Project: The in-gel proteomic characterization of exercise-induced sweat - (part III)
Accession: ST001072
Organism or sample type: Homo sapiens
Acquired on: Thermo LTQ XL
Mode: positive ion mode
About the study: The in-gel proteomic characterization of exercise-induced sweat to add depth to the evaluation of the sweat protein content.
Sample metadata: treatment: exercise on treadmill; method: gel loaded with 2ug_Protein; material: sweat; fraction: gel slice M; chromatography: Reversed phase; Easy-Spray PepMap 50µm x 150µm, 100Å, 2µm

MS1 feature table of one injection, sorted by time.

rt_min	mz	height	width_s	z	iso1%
37.60	903.183	2.2e4	49	-	-
37.60	952.148	2.1e4	84	-	-
37.74	709.322	3.2e4	39	-	-
37.74	1082.504	2.7e4	35	-	-
37.74	656.550	2.7e4	31	-	-
37.74	967.858	1.8e4	133	-	-
37.74	1210.585	1.6e4	64	-	-
37.86	903.434	2.0e4	108	-	-
37.86	927.113	1.8e4	84	-	-
37.86	431.084	1.3e4	554	-	-
37.86	917.485	1.2e4	60	-	-
37.96	915.136	4.3e4	27	-	-
37.96	554.327	3.9e4	20	-	-
37.96	767.296	3.1e4	20	-	-
37.96	378.201	2.7e4	59	-	-
37.96	673.782	1.9e4	28	-	-
37.96	991.858	1.6e4	61	-	-
37.96	1128.180	1.3e4	68	-	-
37.96	950.406	1.2e4	51	3	144
38.07	668.348	3.3e4	35	-	-
38.07	1274.567	2.6e4	38	-	-
38.19	795.926	3.1e4	48	3	76
38.19	795.759	2.7e4	57	3	143
38.19	682.083	2.1e4	40	-	-
38.19	537.313	1.8e4	92	-	-
38.33	682.653	3.4e4	32	-	-
38.33	682.223	2.6e4	40	-	-
38.33	903.182	2.4e4	57	-	-
38.33	735.827	1.9e4	49	-	-
38.33	962.661	1.9e4	32	-	-
38.33	945.827	1.1e4	90	-	-
38.33	1046.537	8.3e3	65	-	-
38.46	713.613	3.9e4	24	2	83
38.46	1205.077	3.2e4	41	2	77
38.46	499.747	1.4e4	48	-	-
38.46	535.266	1.0e4	73	-	-
38.46	823.440	8.9e3	90	-	-
38.60	655.951	1.3e4	65	-	-
38.60	909.998	1.0e4	49	-	-
38.60	721.716	9.6e3	41	-	-
38.73	635.356	3.8e4	33	-	-
38.73	918.503	2.6e4	25	-	-
38.73	888.976	1.6e4	25	-	-
38.73	592.652	1.6e4	25	-	-
38.88	758.412	3.5e4	57	1	39
38.88	1111.926	2.6e4	33	-	-
38.88	787.433	1.6e4	57	-	-
39.01	947.398	3.9e4	41	-	-
39.01	946.397	2.9e4	41	3	180
39.01	994.861	1.3e4	95	-	-
39.01	895.960	1.0e4	57	-	-
39.01	1116.857	1.0e4	41	-	-
39.01	504.106	9.6e3	1200	-	-
39.01	902.386	9.3e3	66	-	-
39.15	987.670	1.3e4	103	-	-
39.15	361.024	8.5e3	49	-	-
39.15	489.054	7.5e3	422	-	-
39.28	822.894	3.9e4	41	2	154
39.28	720.357	3.7e4	41	-	-
39.28	1002.537	3.4e4	49	-	-
39.28	823.646	2.8e4	32	-	-
39.28	943.458	2.2e4	33	-	-
39.42	830.939	3.8e4	25	-	-
39.42	1024.058	2.4e4	25	-	-
39.42	1121.192	1.0e4	98	-	-
39.42	430.887	8.6e3	49	-	-
39.55	947.065	3.9e4	80	-	-
39.55	837.949	2.2e4	64	2	63
39.55	947.733	2.0e4	66	-	-
39.55	837.699	1.4e4	70	2	123
39.69	901.387	1.3e4	53	-	-
39.83	934.441	3.8e4	39	-	-
39.83	836.938	1.6e4	62	-	-
39.83	987.870	9.9e3	95	-	-
39.94	1040.547	4.3e4	29	-	-
39.94	796.428	1.5e4	70	-	-
39.94	1010.155	1.5e4	47	-	-
39.94	371.315	1.4e4	1207	-	-
39.94	951.432	8.8e3	29	-	-
39.94	826.232	8.1e3	78	-	-
39.94	393.296	7.6e3	61	-	-
39.94	846.444	6.8e3	62	-	-
40.06	827.267	2.7e4	30	3	111
40.06	831.434	1.8e4	45	-	-
40.06	1056.847	1.5e4	38	-	-
40.06	1057.175	6.5e3	77	-	-
40.18	827.431	4.7e4	53	3	84
40.18	992.921	1.9e4	31	-	-
40.18	841.453	1.2e4	87	-	-
40.31	683.026	3.2e4	31	-	-
40.31	992.719	1.8e4	39	-	-
40.31	841.203	1.4e4	79	-	-
40.31	938.463	1.2e4	55	-	-
40.31	826.432	1.1e4	31	-	-
40.31	1010.029	1.0e4	78	-	-
40.31	1205.325	6.1e3	47	2	83
40.44	758.662	3.8e4	32	2	51
40.44	758.914	3.6e4	32	-	-
40.44	829.946	3.1e4	32	-	-
40.44	914.473	2.1e4	32	-	-
40.44	894.954	1.9e4	39	2	153
40.44	717.711	7.9e3	89	-	-
40.44	729.299	7.3e3	55	-	-
40.44	650.334	6.6e3	39	-	-
40.44	400.983	4.5e3	90	-	-
40.58	946.398	2.8e4	39	1	62
40.58	720.756	1.6e4	55	-	-
40.58	823.144	7.9e3	32	-	-
40.71	936.997	3.5e4	40	-	-
40.71	808.683	2.5e4	24	2	81
40.71	1002.533	1.6e4	77	-	-
40.71	779.952	1.2e4	32	-	-
40.71	1114.249	8.4e3	80	-	-
40.71	1065.586	5.9e3	65	-	-
40.71	772.942	4.4e3	64	-	-
40.84	874.480	7.0e3	32	-	-
40.84	903.943	6.5e3	47	-	-
40.84	428.889	3.6e3	57	-	-
40.97	709.616	2.2e4	57	-	-
40.97	651.858	2.2e4	24	-	-
40.97	709.867	1.1e4	49	-	-
41.11	796.920	3.8e4	33	-	-
41.11	357.249	1.2e4	33	-	-
41.11	828.103	6.0e3	80	-	-
41.11	824.938	6.0e3	74	-	-
41.11	1113.586	4.7e3	89	-	-
41.25	1076.838	2.0e4	25	3	122
41.25	965.262	9.4e3	74	-	-
41.25	1009.500	6.9e3	66	-	-
41.25	849.948	6.0e3	72	-	-
41.25	946.407	5.7e3	66	-	-
41.38	853.412	1.5e4	33	-	-
41.38	1120.185	6.7e3	42	-	-
41.38	932.291	5.4e3	99	-	-
41.38	584.799	4.7e3	124	-	-
41.38	683.694	4.6e3	33	-	-
41.52	694.538	4.6e4	25	-	-
41.52	868.924	2.5e4	33	-	-
41.52	867.919	2.3e4	25	-	-
41.52	707.595	1.9e4	50	2	70
41.52	695.339	1.8e4	25	-	-
41.52	943.459	1.5e4	82	3	188
41.66	837.674	1.3e4	66	-	-
41.80	862.082	3.7e4	33	3	139
41.80	1233.607	2.1e4	41	-	-
41.94	1160.066	4.2e4	33	2	137
41.94	770.402	2.7e4	49	-	-
41.94	1030.514	2.6e4	49	3	124
41.94	657.317	2.2e4	33	-	-
41.94	774.047	1.8e4	33	3	111
41.94	1060.017	8.7e3	49	-	-
41.94	1112.043	8.2e3	49	-	-
41.94	1002.537	4.0e3	49	-	-
42.08	488.306	3.8e4	32	-	-
42.08	1054.511	2.6e4	24	-	-
42.08	871.754	2.5e4	32	-	-
42.08	871.084	1.9e4	32	-	-
42.08	874.058	1.9e4	24	-	-
42.08	1111.057	1.0e4	48	-	-
42.21	1285.124	4.2e4	24	2	78
42.21	971.434	3.6e4	32	-	-
42.21	1379.653	1.9e4	24	-	-
42.21	369.121	7.0e3	400	-	-
42.34	1110.183	1.4e4	24	-	-
42.48	416.035	7.4e3	1088	-	-
42.61	577.125	8.8e3	1199	-	-
42.61	944.493	6.9e3	74	-	-
42.75	1025.486	9.3e3	109	-	-
42.75	669.329	3.3e3	50	-	-
42.75	352.238	3.1e3	215	-	-
42.89	1298.095	2.2e4	42	-	-
42.89	937.154	1.3e4	26	-	-
42.89	801.124	6.3e3	33	-	-
42.89	705.622	6.2e3	124	-	-
42.89	960.518	4.0e3	59	-	-
42.89	831.189	3.9e3	74	-	-
43.03	1030.815	1.4e4	50	-	-
43.03	1030.146	1.1e4	58	-	-
43.03	803.563	7.2e3	93	-	-
43.03	936.985	5.2e3	58	3	122
43.17	868.168	2.9e4	34	1	63
43.17	944.125	1.7e4	67	-	-
43.17	1131.266	9.0e3	25	-	-
43.17	818.403	5.1e3	67	-	-
43.17	1008.541	2.8e3	42	-	-
43.31	1392.641	4.6e4	33	-	-
43.31	366.139	2.0e4	42	-	-
43.31	657.233	2.0e4	50	1	18
43.31	694.538	5.6e3	92	-	-
43.31	428.890	3.6e3	83	-	-
43.31	579.121	3.2e3	75	-	-
43.45	774.381	4.1e3	50	-	-
43.58	901.865	1.7e4	33	-	-
43.58	902.062	1.6e4	58	-	-
43.58	1200.635	1.4e4	84	-	-
43.58	600.821	8.3e3	91	-	-
43.58	940.162	6.8e3	67	-	-
43.58	962.460	6.7e3	116	-	-
43.58	937.488	3.8e3	199	-	-
43.73	373.080	6.8e3	174	-	-
